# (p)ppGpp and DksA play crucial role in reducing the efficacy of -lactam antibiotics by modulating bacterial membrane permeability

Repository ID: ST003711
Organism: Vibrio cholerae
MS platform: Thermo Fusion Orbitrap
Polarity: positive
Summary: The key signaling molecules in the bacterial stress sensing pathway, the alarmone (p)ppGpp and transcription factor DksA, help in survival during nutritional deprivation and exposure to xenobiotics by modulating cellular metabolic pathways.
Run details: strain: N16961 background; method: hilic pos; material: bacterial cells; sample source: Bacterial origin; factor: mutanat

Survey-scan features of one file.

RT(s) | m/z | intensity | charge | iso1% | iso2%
204 | 202.1439 | 2.2e4 | - | - | -
204 | 512.8676 | 2.2e4 | - | - | -
204 | 514.8650 | 2.1e4 | - | - | -
204 | 445.9514 | 2.0e4 | - | - | -
204 | 454.9090 | 1.8e4 | - | - | -
204 | 496.1787 | 1.6e4 | - | - | -
204 | 456.9063 | 1.5e4 | - | - | -
204 | 438.9351 | 1.5e4 | - | - | -
204 | 494.8622 | 1.5e4 | - | - | -
204 | 296.2099 | 1.4e4 | - | - | -
204 | 262.0337 | 1.4e4 | - | - | -
204 | 202.1538 | 1.4e4 | - | - | -
204 | 800.9175 | 1.3e4 | - | - | -
204 | 780.9479 | 1.2e4 | - | - | -
204 | 384.9718 | 9.8e3 | - | - | -
204 | 392.0216 | 8.1e3 | - | - | -
204 | 874.8493 | 7.4e3 | - | - | -
204 | 409.9934 | 7.3e3 | - | - | -
204 | 221.1384 | 6.4e3 | - | - | -
206 | 722.9897 | 8.7e4 | 1 | 21 | 80
206 | 220.1179 | 7.3e4 | - | - | -
206 | 439.3297 | 6.5e4 | 1 | 25 | 33
206 | 365.0025 | 6.2e4 | 1 | 15 | 45
206 | 158.1539 | 4.1e4 | - | - | -
206 | 407.9954 | 3.1e4 | - | - | -
206 | 709.0128 | 3.0e4 | - | - | -
206 | 798.9194 | 2.3e4 | - | - | -
206 | 390.1619 | 2.1e4 | - | - | -
206 | 726.9840 | 2.0e4 | - | - | -
206 | 796.9221 | 2.0e4 | 1 | 28 | -
206 | 201.4183 | 1.9e4 | - | - | -
206 | 202.9461 | 1.9e4 | - | - | -
206 | 676.0761 | 1.5e4 | - | - | -
206 | 269.2112 | 7.2e3 | - | - | -
206 | 137.1068 | 6.5e3 | - | - | -
206 | 427.3781 | 6.0e3 | - | - | -
207 | 203.1773 | 4.7e4 | - | - | -
207 | 633.0833 | 3.7e4 | 1 | 25 | 34
207 | 707.0158 | 3.6e4 | - | - | -
207 | 329.0258 | 3.2e4 | 1 | 15 | -
207 | 614.0843 | 2.5e4 | - | - | -
207 | 300.1376 | 2.0e4 | - | - | -
207 | 202.1465 | 1.9e4 | - | - | -
207 | 991.0702 | 1.7e4 | 1 | 53 | 88
207 | 202.2072 | 1.7e4 | - | - | -
207 | 975.0966 | 1.7e4 | - | - | -
207 | 615.0776 | 1.7e4 | - | - | -
207 | 306.9771 | 1.3e4 | - | - | -
207 | 136.9517 | 1.2e4 | - | - | -
207 | 492.1586 | 1.1e4 | - | - | -
207 | 203.0811 | 1.1e4 | - | - | -
207 | 307.1123 | 1.1e4 | - | - | -
207 | 334.3034 | 9.2e3 | - | - | -
207 | 277.2640 | 8.5e3 | - | - | -
207 | 292.0672 | 8.4e3 | - | - | -
207 | 207.1590 | 7.6e3 | - | - | -
207 | 306.7290 | 6.4e3 | - | - | -
207 | 511.1941 | 5.9e3 | - | - | -
207 | 137.1440 | 5.7e3 | - | - | -
209 | 597.1067 | 5.5e4 | 1 | 24 | -
209 | 266.0884 | 3.9e4 | - | - | -
209 | 313.1254 | 3.7e4 | - | - | -
209 | 573.1090 | 3.3e4 | 1 | 31 | -
209 | 535.1533 | 3.3e4 | - | - | -
209 | 651.0365 | 3.3e4 | 1 | 22 | -
209 | 591.1197 | 3.0e4 | - | - | -
209 | 263.1389 | 2.6e4 | - | - | -
209 | 137.0310 | 2.3e4 | - | - | -
209 | 346.9979 | 2.1e4 | - | - | -
209 | 312.1304 | 1.7e4 | - | - | -
209 | 137.0645 | 1.5e4 | - | - | -
209 | 304.0445 | 1.4e4 | - | - | -
209 | 843.2055 | 1.3e4 | - | - | -
209 | 305.6193 | 1.1e4 | - | - | -
209 | 540.1771 | 1.0e4 | - | - | -
209 | 269.1324 | 8.7e3 | - | - | -
209 | 288.1920 | 7.1e3 | - | - | -
209 | 289.2374 | 6.9e3 | - | - | -
209 | 760.2210 | 6.7e3 | - | - | -
209 | 253.0568 | 6.5e3 | - | - | -
209 | 581.1328 | 5.9e3 | - | - | -
211 | 553.1638 | 3.0e4 | - | - | -
211 | 385.3425 | 2.6e4 | - | - | -
211 | 901.1642 | 2.3e4 | - | - | -
211 | 881.1607 | 1.5e4 | - | - | -
211 | 306.9945 | 1.2e4 | - | - | -
211 | 865.1872 | 1.1e4 | - | - | -
211 | 310.0513 | 9.4e3 | - | - | -
211 | 203.2230 | 8.4e3 | - | - | -
211 | 255.0724 | 7.7e3 | - | - | -
211 | 710.0159 | 7.6e3 | - | - | -
211 | 324.0424 | 7.3e3 | - | - | -
211 | 342.1772 | 7.2e3 | - | - | -
211 | 131.0816 | 6.2e3 | - | - | -
211 | 260.1604 | 5.9e3 | - | - | -
211 | 375.2239 | 5.4e3 | - | - | -
213 | 284.0988 | 3.7e4 | - | - | -
213 | 137.0262 | 2.6e4 | - | - | -
213 | 110.0350 | 2.4e4 | - | - | -
213 | 137.4730 | 2.1e4 | - | - | -
213 | 136.6207 | 2.1e4 | - | - | -
213 | 137.1394 | 1.8e4 | - | - | -
213 | 289.0544 | 1.5e4 | - | - | -
213 | 308.4782 | 1.4e4 | - | - | -
213 | 635.0633 | 1.4e4 | - | - | -
213 | 346.0032 | 1.4e4 | - | - | -
213 | 270.2644 | 1.3e4 | - | - | -
213 | 310.0394 | 9.9e3 | - | - | -
213 | 307.3577 | 8.0e3 | - | - | -
213 | 301.0779 | 7.5e3 | - | - | -
213 | 269.3455 | 7.5e3 | - | - | -
213 | 269.1285 | 7.0e3 | - | - | -
213 | 552.1797 | 6.6e3 | - | - | -
213 | 293.0285 | 5.7e3 | - | - | -
213 | 839.2889 | 5.4e3 | - | - | -
214 | 325.1255 | 4.5e4 | 1 | 14 | -
214 | 224.0778 | 4.1e4 | - | - | -
214 | 322.0548 | 3.3e4 | - | - | -
214 | 328.1380 | 1.9e4 | - | - | -
214 | 578.1256 | 1.9e4 | - | - | -
214 | 534.1691 | 1.5e4 | - | - | -
214 | 305.6202 | 1.4e4 | - | - | -
214 | 267.9193 | 1.2e4 | - | - | -
214 | 269.0335 | 1.1e4 | - | - | -
214 | 367.0562 | 9.5e3 | - | - | -
214 | 604.1516 | 6.7e3 | - | - | -
214 | 262.1802 | 6.0e3 | - | - | -
214 | 237.0617 | 5.5e3 | - | - | -
216 | 137.0657 | 2.9e4 | - | - | -
216 | 137.0256 | 2.6e4 | - | - | -
216 | 137.0272 | 2.4e4 | - | - | -
216 | 271.0953 | 2.1e4 | - | - | -
216 | 119.0353 | 2.1e4 | - | - | -
216 | 307.1082 | 1.3e4 | - | - | -
216 | 269.1415 | 1.2e4 | - | - | -
216 | 279.0842 | 1.0e4 | - | - | -
216 | 283.0674 | 1.0e4 | - | - | -
216 | 282.0834 | 9.0e3 | - | - | -
216 | 404.1426 | 8.2e3 | - | - | -
216 | 316.1754 | 7.2e3 | - | - | -
216 | 554.1672 | 6.1e3 | - | - | -
216 | 536.1559 | 5.9e3 | - | - | -
216 | 522.5976 | 5.4e3 | - | - | -
216 | 343.1361 | 5.4e3 | - | - | -
218 | 309.0481 | 5.5e4 | - | - | -
218 | 323.0389 | 5.0e4 | - | - | -
218 | 402.2123 | 4.3e4 | 1 | 20 | -
218 | 219.1340 | 3.6e4 | - | - | -
218 | 407.1311 | 1.6e4 | - | - | -
218 | 590.1358 | 1.3e4 | - | - | -
218 | 136.9527 | 1.2e4 | - | - | -
218 | 121.0398 | 9.6e3 | - | - | -
218 | 137.1408 | 7.1e3 | - | - | -
218 | 136.0380 | 6.6e3 | - | - | -
220 | 233.1496 | 6.6e4 | 1 | 12 | -
220 | 175.0017 | 3.2e4 | - | - | -
220 | 242.1387 | 1.5e4 | - | - | -
220 | 306.9808 | 1.1e4 | - | - | -
220 | 159.0277 | 8.4e3 | - | - | -
220 | 320.1818 | 6.9e3 | - | - | -
220 | 882.1642 | 5.7e3 | - | - | -
223 | 800.1068 | 2.9e4 | - | - | -
223 | 802.1041 | 1.4e4 | - | - | -
223 | 574.1412 | 7.4e3 | - | - | -
225 | 258.1700 | 6.4e4 | 1 | 14 | -
225 | 442.1195 | 2.3e4 | - | - | -
225 | 532.0260 | 2.0e4 | - | - | -
225 | 605.9584 | 1.7e4 | - | - | -
225 | 607.9558 | 1.4e4 | - | - | -
225 | 589.9846 | 1.2e4 | - | - | -
225 | 591.9820 | 8.2e3 | - | - | -
225 | 216.1594 | 7.2e3 | - | - | -
227 | 298.1147 | 5.0e4 | 1 | 14 | -
227 | 336.0705 | 2.2e4 | - | - | -
227 | 314.0917 | 1.8e4 | - | - | -
227 | 166.0723 | 1.2e4 | - | - | -
227 | 606.7690 | 8.1e3 | - | - | -
227 | 680.7010 | 5.5e3 | - | - | -
228 | 153.0538 | 7.0e4 | - | - | -
228 | 376.2596 | 5.0e4 | - | - | -
228 | 434.3127 | 3.6e4 | - | - | -
228 | 414.2153 | 3.4e4 | - | - | -
228 | 754.9254 | 1.8e4 | - | - | -
228 | 800.7789 | 1.1e4 | - | - | -
228 | 152.0335 | 8.7e3 | - | - | -
228 | 140.0567 | 8.6e3 | - | - | -
228 | 202.0127 | 7.9e3 | - | - | -
230 | 210.1098 | 4.8e4 | - | - | -
230 | 168.0516 | 4.5e4 | - | - | -
230 | 248.0181 | 2.1e4 | - | - | -
230 | 550.0700 | 1.1e4 | - | - | -
230 | 414.9947 | 1.1e4 | - | - | -
230 | 269.1074 | 1.1e4 | - | - | -
230 | 474.9505 | 1.1e4 | - | - | -
230 | 339.8751 | 1.0e4 | - | - | -
230 | 563.6702 | 9.4e3 | - | - | -
230 | 334.1121 | 9.1e3 | - | - | -
230 | 263.9451 | 8.0e3 | - | - | -
230 | 566.0441 | 7.9e3 | - | - | -
230 | 635.6054 | 7.6e3 | - | - | -
230 | 180.0629 | 7.2e3 | - | - | -
230 | 377.8310 | 6.5e3 | - | - | -
230 | 241.9477 | 6.2e3 | - | - | -
232 | 411.8103 | 2.9e4 | - | - | -
232 | 184.0466 | 2.5e4 | - | - | -
232 | 210.0622 | 2.1e4 | - | - | -
232 | 395.8364 | 2.0e4 | - | - | -
232 | 488.9273 | 1.8e4 | - | - | -
232 | 490.9245 | 1.5e4 | - | - | -
232 | 337.8777 | 1.4e4 | - | - | -
232 | 246.1449 | 1.2e4 | - | - | -
232 | 472.9532 | 1.1e4 | - | - | -
232 | 545.6988 | 1.0e4 | - | - | -
232 | 247.9712 | 1.0e4 | - | - | -
232 | 457.1094 | 9.9e3 | - | - | -
232 | 364.8968 | 8.8e3 | - | - | -
232 | 399.8310 | 8.8e3 | - | - | -
232 | 306.2639 | 8.1e3 | - | - | -
232 | 489.7375 | 7.7e3 | - | - | -
232 | 485.7430 | 6.9e3 | - | - | -
232 | 438.8294 | 6.9e3 | - | - | -
232 | 638.7897 | 6.0e3 | - | - | -
232 | 440.8268 | 5.9e3 | - | - | -
232 | 221.0184 | 5.8e3 | - | - | -
232 | 559.6754 | 5.7e3 | - | - | -
234 | 183.0625 | 6.3e4 | - | - | -
234 | 413.8076 | 3.8e4 | - | - | -
234 | 191.0096 | 3.6e4 | - | - | -
234 | 211.9945 | 3.0e4 | - | - | -
234 | 325.0882 | 3.0e4 | - | - | -
234 | 397.8337 | 2.4e4 | - | - | -
234 | 154.0836 | 2.3e4 | - | - | -
234 | 229.9666 | 2.0e4 | - | - | -
234 | 182.0785 | 2.0e4 | - | - | -
234 | 153.0408 | 1.7e4 | - | - | -
234 | 156.0516 | 1.4e4 | - | - | -
234 | 181.0469 | 1.3e4 | - | - | -
234 | 167.0677 | 1.3e4 | - | - | -
234 | 561.6728 | 1.2e4 | - | - | -
234 | 547.6960 | 1.1e4 | - | - | -
234 | 197.1146 | 9.4e3 | - | - | -
234 | 471.7664 | 8.9e3 | - | - | -
234 | 135.0302 | 8.5e3 | - | - | -
234 | 152.0800 | 8.5e3 | - | - | -
234 | 446.2610 | 6.8e3 | - | - | -
234 | 113.0462 | 6.7e3 | - | - | -
234 | 549.6935 | 6.1e3 | - | - | -
234 | 379.8624 | 5.6e3 | - | - | -
235 | 415.8049 | 1.9e4 | - | - | -
235 | 219.0027 | 1.6e4 | - | - | -
235 | 487.7401 | 1.0e4 | - | - | -
235 | 306.1170 | 9.0e3 | - | - | -
235 | 257.9427 | 8.8e3 | - | - | -
235 | 543.7016 | 6.6e3 | - | - | -
237 | 155.0676 | 3.4e4 | - | - | -
237 | 225.1962 | 1.1e4 | - | - | -
237 | 290.0860 | 1.0e4 | - | - | -
237 | 203.1390 | 1.0e4 | - | - | -
237 | 279.8943 | 1.0e4 | - | - | -
237 | 180.1496 | 7.6e3 | - | - | -
237 | 637.6026 | 7.4e3 | - | - | -
239 | 305.2687 | 1.9e4 | - | - | -
239 | 610.1844 | 1.2e4 | - | - | -
239 | 234.0972 | 1.1e4 | - | - | -
239 | 276.1555 | 1.0e4 | - | - | -
239 | 474.2684 | 9.5e3 | - | - | -
239 | 818.3593 | 9.2e3 | - | - | -
239 | 274.1761 | 9.0e3 | - | - | -
239 | 379.9926 | 7.3e3 | - | - | -
239 | 218.1540 | 5.9e3 | - | - | -
241 | 282.2216 | 9.6e3 | - | - | -
241 | 203.0855 | 9.2e3 | - | - | -
241 | 924.3578 | 7.1e3 | - | - | -
241 | 99.0806 | 6.8e3 | - | - | -
241 | 293.1747 | 6.6e3 | - | - | -
241 | 309.2466 | 6.5e3 | - | - | -
243 | 367.2381 | 2.9e4 | - | - | -
243 | 681.4837 | 1.4e4 | - | - | -
243 | 777.8523 | 1.2e4 | - | - | -
243 | 276.1079 | 1.2e4 | - | - | -
243 | 414.2152 | 8.8e3 | - | - | -
243 | 434.3126 | 8.7e3 | - | - | -
243 | 291.7748 | 7.9e3 | - | - | -
243 | 381.2174 | 7.5e3 | - | - | -
243 | 226.1802 | 6.7e3 | - | - | -
243 | 844.6348 | 6.1e3 | - | - | -
243 | 828.6610 | 5.9e3 | - | - | -
243 | 427.3784 | 5.8e3 | - | - | -
243 | 892.4102 | 5.8e3 | - | - | -
243 | 101.0962 | 5.7e3 | - | - | -
244 | 234.1781 | 4.1e4 | - | - | -
244 | 300.1377 | 4.0e4 | 1 | 15 | -
244 | 139.9148 | 3.4e4 | - | - | -
244 | 188.8252 | 2.1e4 | - | - | -
244 | 817.7141 | 1.8e4 | - | - | -
244 | 361.7124 | 1.6e4 | - | - | -
244 | 395.1422 | 1.2e4 | - | - | -
244 | 421.6684 | 1.2e4 | - | - | -
244 | 430.2437 | 1.1e4 | - | - | -
244 | 847.5931 | 8.6e3 | - | - | -
244 | 290.2690 | 7.2e3 | - | - | -
244 | 102.0340 | 6.3e3 | - | - | -
244 | 315.2531 | 6.0e3 | - | - | -
244 | 904.3896 | 5.8e3 | - | - | -
246 | 289.7771 | 1.8e4 | - | - | -
246 | 840.6405 | 1.6e4 | - | - | -
246 | 859.5726 | 1.5e4 | - | - | -
246 | 663.4539 | 1.5e4 | - | - | -
246 | 822.6693 | 1.2e4 | - | - | -
246 | 309.2272 | 1.2e4 | - | - | -
246 | 328.8994 | 9.6e3 | - | - | -
246 | 868.5226 | 9.2e3 | - | - | -
246 | 273.8032 | 8.7e3 | - | - | -
246 | 283.2246 | 8.6e3 | - | - | -
246 | 869.4837 | 7.4e3 | - | - | -
246 | 238.9929 | 7.2e3 | - | - | -
246 | 331.1977 | 7.1e3 | - | - | -
246 | 474.5739 | 6.6e3 | - | - | -
246 | 222.7960 | 6.5e3 | - | - | -
246 | 298.7258 | 6.2e3 | - | - | -
246 | 399.2509 | 5.7e3 | - | - | -
246 | 144.1383 | 5.5e3 | - | - | -
248 | 273.0484 | 4.4e4 | - | - | -
248 | 796.7846 | 1.8e4 | - | - | -
248 | 815.7167 | 1.7e4 | - | - | -
248 | 819.7112 | 1.6e4 | - | - | -
248 | 794.7876 | 1.4e4 | - | - | -
248 | 882.4992 | 1.3e4 | - | - | -
248 | 297.2398 | 1.3e4 | - | - | -
248 | 843.5989 | 1.3e4 | - | - | -
248 | 824.6664 | 1.2e4 | - | - | -
248 | 880.5025 | 1.2e4 | - | - | -
248 | 887.4548 | 1.0e4 | - | - | -
248 | 885.4574 | 9.7e3 | - | - | -
248 | 848.5543 | 9.1e3 | - | - | -
248 | 820.6723 | 8.9e3 | - | - | -
248 | 556.2754 | 8.2e3 | - | - | -
248 | 906.3869 | 8.2e3 | - | - | -
248 | 899.4345 | 8.2e3 | - | - | -
248 | 452.3219 | 7.6e3 | - | - | -
248 | 929.3135 | 7.0e3 | - | - | -
248 | 100.0758 | 6.6e3 | - | - | -
248 | 224.7931 | 5.8e3 | - | - | -
248 | 927.3164 | 5.8e3 | - | - | -
248 | 136.1050 | 5.5e3 | - | - | -
250 | 353.2224 | 3.4e4 | - | - | -
250 | 121.0397 | 2.2e4 | - | - | -
250 | 798.7817 | 1.4e4 | - | - | -
250 | 857.5757 | 1.2e4 | - | - | -
250 | 359.2290 | 1.2e4 | - | - | -
250 | 841.6017 | 1.2e4 | - | - | -
250 | 512.1738 | 1.1e4 | - | - | -
250 | 304.7428 | 1.0e4 | - | - | -
250 | 803.7373 | 9.7e3 | - | - | -
250 | 502.2437 | 9.1e3 | - | - | -
250 | 266.7531 | 8.5e3 | - | - | -
250 | 302.7456 | 8.2e3 | - | - | -
250 | 172.1526 | 7.4e3 | - | - | -
250 | 178.1339 | 7.4e3 | - | - | -
250 | 759.2224 | 6.6e3 | - | - | -
250 | 189.8900 | 6.4e3 | - | - | -
250 | 871.4805 | 6.3e3 | - | - | -
250 | 389.0951 | 6.1e3 | - | - | -
250 | 865.5644 | 6.0e3 | - | - | -
250 | 689.4949 | 5.5e3 | - | - | -
250 | 97.0398 | 5.4e3 | - | - | -
251 | 320.7167 | 4.3e4 | - | - | -
251 | 94.0653 | 3.2e4 | - | - | -
251 | 322.7140 | 2.6e4 | - | - | -
251 | 254.9668 | 2.1e4 | - | - | -
251 | 866.5256 | 1.4e4 | - | - | -
251 | 845.5960 | 1.2e4 | - | - | -
251 | 863.5673 | 9.9e3 | - | - | -
251 | 901.4315 | 9.8e3 | - | - | -
251 | 862.5313 | 9.3e3 | - | - | -
251 | 908.3839 | 9.0e3 | - | - | -
251 | 503.8465 | 6.8e3 | - | - | -
251 | 489.8697 | 6.3e3 | - | - | -
251 | 778.8136 | 6.2e3 | - | - | -
251 | 611.1849 | 5.9e3 | - | - | -
251 | 200.1839 | 5.8e3 | - | - | -
251 | 306.3004 | 5.6e3 | - | - | -
253 | 114.8939 | 5.9e4 | - | - | -
253 | 242.0772 | 3.7e4 | - | - | -
253 | 287.7799 | 2.6e4 | - | - | -
253 | 345.2134 | 1.8e4 | - | - | -
253 | 431.9113 | 1.2e4 | - | - | -
253 | 302.1460 | 9.5e3 | - | - | -
253 | 188.0684 | 9.0e3 | - | - | -
253 | 220.9016 | 8.0e3 | - | - | -
253 | 207.1591 | 7.9e3 | - | - | -
253 | 236.9153 | 6.9e3 | - | - | -
253 | 372.6584 | 6.8e3 | - | - | -
253 | 487.8726 | 6.3e3 | - | - | -
253 | 342.0046 | 6.1e3 | - | - | -
253 | 415.9373 | 5.6e3 | - | - | -
253 | 920.3636 | 5.5e3 | - | - | -
255 | 260.7609 | 6.3e4 | - | - | -
255 | 250.2013 | 6.2e4 | 1 | 15 | -
255 | 487.1785 | 5.5e4 | 1 | 19 | -
